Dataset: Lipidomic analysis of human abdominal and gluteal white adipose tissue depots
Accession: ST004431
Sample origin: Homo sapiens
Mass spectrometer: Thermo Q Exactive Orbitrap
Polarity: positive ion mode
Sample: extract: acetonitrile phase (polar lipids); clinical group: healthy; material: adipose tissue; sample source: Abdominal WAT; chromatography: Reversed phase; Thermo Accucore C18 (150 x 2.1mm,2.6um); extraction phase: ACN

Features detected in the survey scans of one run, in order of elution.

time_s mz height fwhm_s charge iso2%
614 263.2371 8.3e4 19 - -
617 730.5730 5.0e5 16 1 -
617 764.5200 4.2e5 14 1 -
617 537.3566 1.2e5 30 - -
617 624.8495 7.9e4 24 - -
620 792.4923 4.2e5 11 1 -
620 833.5888 2.8e5 19 - -
620 760.4875 2.7e5 14 - -
620 417.3012 1.1e5 35 - -
620 702.5370 1.0e5 16 - -
622 785.0561 3.8e5 11 - -
622 791.0797 3.7e5 11 - -
622 764.6037 3.1e5 11 2 -
622 798.0646 2.8e5 16 - -
622 882.5587 2.7e5 14 1 -
622 531.4871 2.5e5 11 - -
622 873.5292 2.4e5 16 - -
622 804.5901 2.1e5 16 - -
622 640.8959 8.7e4 24 - -
625 860.5711 4.9e5 13 1 -
625 776.0985 4.7e5 11 - -
625 924.5302 3.4e5 16 1 -
625 911.5710 2.9e5 16 1 -
625 751.6024 2.7e5 16 - -
625 789.0573 2.7e5 11 - -
625 862.5572 2.1e5 11 - -
625 846.5162 2.0e5 8 - -
625 767.0801 1.8e5 11 - -
625 502.3751 1.3e5 746 - -
625 866.7807 1.2e5 35 - -
625 474.3802 1.1e5 1373 - -
625 644.4963 8.1e4 21 - -
625 306.2426 7.9e4 22 - -
627 766.6690 3.1e5 13 - -
627 442.3017 1.0e5 43 - -
627 502.4113 1.0e5 30 - -
627 272.9445 9.0e4 27 - -
630 473.3996 4.6e5 16 1 -
630 425.4109 3.3e5 11 - -
630 818.5685 2.3e5 13 1 -
630 822.6007 1.5e5 27 - -
630 802.5591 1.5e5 13 - -
630 379.9168 1.4e5 56 - -
630 488.8730 1.2e5 32 - -
630 364.3424 1.1e5 67 - -
630 476.3294 1.1e5 30 - -
630 267.1722 1.0e5 425 - -
630 377.3262 1.0e5 32 - -
630 277.2165 8.0e4 19 - -
630 269.2477 7.4e4 40 - -
630 375.3221 7.3e4 27 - -
630 516.3902 7.1e4 16 - -
633 524.5049 3.4e5 11 - -
633 736.5293 3.1e5 11 1 -
633 566.8894 1.8e5 43 - -
633 522.3851 1.5e5 56 - -
633 415.2730 1.2e5 27 - -
633 343.1315 1.0e5 38 - -
633 408.2299 9.3e4 27 - -
633 302.1449 8.7e4 11 - -
633 253.1800 8.2e4 27 - -
636 546.4871 3.0e5 11 - -
636 447.9044 1.5e5 46 - -
636 324.2169 9.6e4 27 - -
638 798.6001 5.5e5 29 1 -
638 739.5743 2.6e5 19 - -
638 884.5741 1.8e5 16 - -
638 352.2463 1.5e5 54 - -
638 642.5322 1.0e5 40 - -
641 858.5609 4.8e5 16 1 -
641 561.4501 3.8e5 19 - -
641 900.5318 3.5e5 13 - -
641 562.4524 2.3e5 11 - -
641 862.4931 2.0e5 16 - -
641 822.5164 1.9e5 19 - -
641 770.0737 1.9e5 11 - -
641 511.4728 1.6e5 43 - -
641 294.2408 1.1e5 35 - -
644 600.5210 5.4e5 24 1 -
644 762.5441 4.2e5 11 1 -
644 765.0575 3.3e5 11 - -
644 714.5395 2.4e5 16 - -
644 850.5365 2.0e5 13 - -
644 786.0620 2.0e5 19 - -
644 556.4953 1.5e5 13 - -
644 528.4995 1.1e5 30 - -
644 263.2372 1.0e5 24 - -
644 670.5622 9.3e4 32 - -
644 279.1805 8.7e4 27 - -
644 892.7942 8.5e4 27 - -
644 300.2172 7.8e4 32 - -
646 742.6306 5.5e5 21 - -
646 668.6194 5.0e5 13 1 -
646 593.4189 4.9e5 19 1 -
646 607.3920 4.6e5 11 - -
646 605.5508 4.0e5 19 1 -
646 742.6652 3.8e5 16 - -
646 753.4240 3.1e5 11 - -
646 826.4512 2.3e5 11 - -
646 535.4341 2.2e5 11 - -
